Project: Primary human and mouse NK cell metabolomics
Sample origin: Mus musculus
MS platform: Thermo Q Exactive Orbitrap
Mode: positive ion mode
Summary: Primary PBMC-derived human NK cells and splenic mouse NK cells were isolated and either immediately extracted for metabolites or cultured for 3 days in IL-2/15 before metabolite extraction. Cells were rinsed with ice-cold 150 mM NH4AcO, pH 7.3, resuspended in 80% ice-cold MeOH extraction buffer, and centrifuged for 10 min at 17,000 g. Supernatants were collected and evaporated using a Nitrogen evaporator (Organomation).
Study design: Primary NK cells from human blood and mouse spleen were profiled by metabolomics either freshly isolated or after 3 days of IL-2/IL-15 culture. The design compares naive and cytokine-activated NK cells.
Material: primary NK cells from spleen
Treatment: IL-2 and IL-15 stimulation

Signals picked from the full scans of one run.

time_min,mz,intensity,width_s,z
8.15,94.066,3.0e3,23,-
8.15,316.175,2.9e3,39,-
8.19,358.164,1.3e4,18,-
8.19,147.070,1.3e4,16,-
8.19,147.072,1.2e4,16,-
8.19,170.058,9.7e3,21,-
8.19,185.033,8.4e3,18,-
8.19,147.084,7.2e3,14,-
8.19,293.145,6.9e3,11,-
8.19,254.175,6.5e3,111,-
8.19,245.138,4.2e3,64,-
8.19,300.202,3.7e3,28,-
8.19,150.113,3.5e3,93,-
8.19,165.091,3.3e3,225,-
8.19,255.232,3.0e3,39,-
8.19,210.149,2.6e3,28,-
8.19,212.118,2.5e3,37,-
8.19,173.092,2.0e3,25,-
8.23,169.134,8.2e3,349,-
8.23,178.071,8.1e3,18,-
8.23,191.066,6.0e3,16,-
8.23,195.149,3.7e3,69,-
8.23,229.107,3.7e3,261,-
8.23,223.144,3.6e3,54,-
8.23,212.079,3.5e3,23,-
8.23,274.201,3.4e3,32,-
8.23,185.129,3.1e3,164,-
8.23,133.101,3.1e3,66,-
8.23,326.196,3.0e3,23,-
8.23,119.118,2.9e3,35,-
8.23,167.082,2.8e3,84,-
8.23,260.186,2.8e3,11,-
8.23,245.113,2.6e3,30,-
8.23,255.195,2.4e3,20,-
8.23,538.163,2.3e3,105,-
8.23,128.107,2.3e3,54,-
8.23,124.044,2.1e3,18,-
8.23,353.207,2.1e3,21,-
8.26,148.074,1.5e4,16,-
8.26,147.081,1.2e4,18,-
8.26,230.044,6.7e3,18,-
8.26,127.022,6.5e3,11,-
8.26,225.054,5.4e3,18,-
8.26,268.154,5.2e3,168,-
8.26,126.026,5.0e3,16,-
8.26,207.159,4.8e3,35,-
8.26,398.033,4.0e3,16,-
8.26,272.091,3.8e3,11,-
8.26,285.170,3.8e3,66,-
8.26,131.047,3.8e3,16,-
8.26,308.170,3.3e3,100,-
8.26,259.190,3.2e3,100,-
8.26,177.055,3.2e3,137,-
8.26,165.022,3.1e3,42,-
8.26,236.165,3.1e3,92,-
8.26,131.082,3.0e3,51,-
8.26,179.118,2.9e3,28,-
8.26,215.103,2.9e3,74,-
8.26,225.185,2.7e3,42,-
8.26,200.165,2.7e3,30,-
8.26,211.200,2.4e3,18,-
8.30,108.012,1.3e4,16,-
8.30,87.056,1.2e4,23,-
8.30,102.055,7.7e3,25,-
8.30,258.075,6.0e3,12,-
8.30,136.087,5.1e3,28,-
8.30,178.036,4.9e3,28,-
8.30,182.118,3.8e3,83,-
8.30,253.032,3.7e3,14,-
8.30,270.148,3.3e3,55,-
8.30,135.081,3.3e3,49,-
8.30,269.175,3.1e3,93,-
8.30,168.113,2.8e3,39,-
8.30,336.147,2.8e3,64,-
8.30,223.169,2.8e3,23,-
8.30,171.080,2.8e3,18,-
8.30,110.072,2.7e3,33,-
8.30,271.190,2.6e3,86,-
8.30,113.060,2.5e3,212,-
8.30,154.086,2.5e3,42,-
8.34,664.117,1.3e4,16,-
8.34,187.038,1.2e4,16,-
8.34,360.150,9.3e3,16,-
8.34,163.978,6.6e3,23,-
8.34,273.019,5.3e3,16,-
8.34,167.034,4.8e3,61,-
8.34,328.202,4.4e3,35,-
8.34,167.070,4.1e3,54,-
8.34,127.020,3.9e3,18,-
8.34,236.149,3.7e3,21,-
8.34,376.051,3.6e3,14,-
8.34,244.191,3.4e3,71,-
8.34,159.158,3.0e3,70,-
8.34,123.056,2.8e3,23,-
8.34,246.022,2.7e3,12,-
8.34,212.149,2.2e3,27,-
8.37,145.045,5.4e3,16,-
8.37,185.081,4.9e3,227,-
8.37,136.062,4.0e3,18,-
8.37,337.109,3.5e3,18,-
